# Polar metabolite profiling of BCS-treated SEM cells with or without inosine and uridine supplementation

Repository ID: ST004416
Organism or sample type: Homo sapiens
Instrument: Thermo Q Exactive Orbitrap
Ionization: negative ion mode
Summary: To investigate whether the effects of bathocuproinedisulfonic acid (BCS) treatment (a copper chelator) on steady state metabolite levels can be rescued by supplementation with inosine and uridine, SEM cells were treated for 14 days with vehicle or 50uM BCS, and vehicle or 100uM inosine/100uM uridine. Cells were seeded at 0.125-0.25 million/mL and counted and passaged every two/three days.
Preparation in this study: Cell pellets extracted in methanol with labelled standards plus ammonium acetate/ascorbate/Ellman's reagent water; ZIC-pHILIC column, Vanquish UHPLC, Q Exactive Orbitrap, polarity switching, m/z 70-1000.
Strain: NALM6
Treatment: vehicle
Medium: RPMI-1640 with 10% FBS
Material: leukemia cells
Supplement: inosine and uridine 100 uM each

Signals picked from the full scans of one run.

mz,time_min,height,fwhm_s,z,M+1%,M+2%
556.974,13.83,4.9e4,17,-,-,-
211.019,13.83,4.2e4,44,-,-,-
175.036,13.83,3.5e4,84,-,-,-
198.972,13.83,3.5e4,73,-,-,-
387.057,13.83,3.4e4,17,-,-,-
281.249,13.83,3.0e4,12,-,-,-
319.013,13.85,2.0e5,31,-,-,-
159.067,13.85,2.9e4,29,-,-,-
175.019,13.87,6.3e4,71,-,-,-
278.999,13.87,5.9e4,123,-,-,-
197.980,13.87,4.4e4,36,-,-,-
333.019,13.87,3.8e4,9,-,-,-
124.005,13.87,3.3e4,69,-,-,-
401.057,13.87,3.1e4,19,-,-,-
89.024,13.89,7.6e5,8,1,5,-
80.965,13.89,6.7e5,39,-,-,-
541.067,13.89,1.2e5,19,-,-,-
226.182,13.89,3.6e4,25,-,-,-
204.031,13.89,3.1e4,11,-,-,-
99.009,13.91,6.3e5,96,-,-,-
383.968,13.91,3.7e4,7,-,-,-
116.009,13.91,3.4e4,7,-,-,-
218.945,13.91,2.7e4,13,-,-,-
171.068,13.93,5.4e4,95,-,-,-
140.984,13.93,4.6e4,23,-,-,-
146.026,13.93,3.7e4,79,-,-,-
320.016,13.93,2.9e4,7,-,-,-
151.041,13.93,2.7e4,13,-,-,-
145.016,13.95,8.0e5,146,-,-,-
211.061,13.95,3.5e4,18,-,-,-
220.147,13.95,2.9e4,30,-,-,-
562.972,13.97,1.4e5,35,-,-,-
280.982,13.97,4.3e4,27,-,-,-
253.002,13.97,3.9e4,93,-,-,-
100.012,13.97,3.3e4,33,-,-,-
371.062,13.97,2.8e4,15,-,-,-
96.960,13.99,6.9e5,49,-,-,-
195.087,13.99,2.7e5,25,-,-,-
178.061,13.99,1.1e5,25,-,-,-
235.079,13.99,8.9e4,26,-,-,-
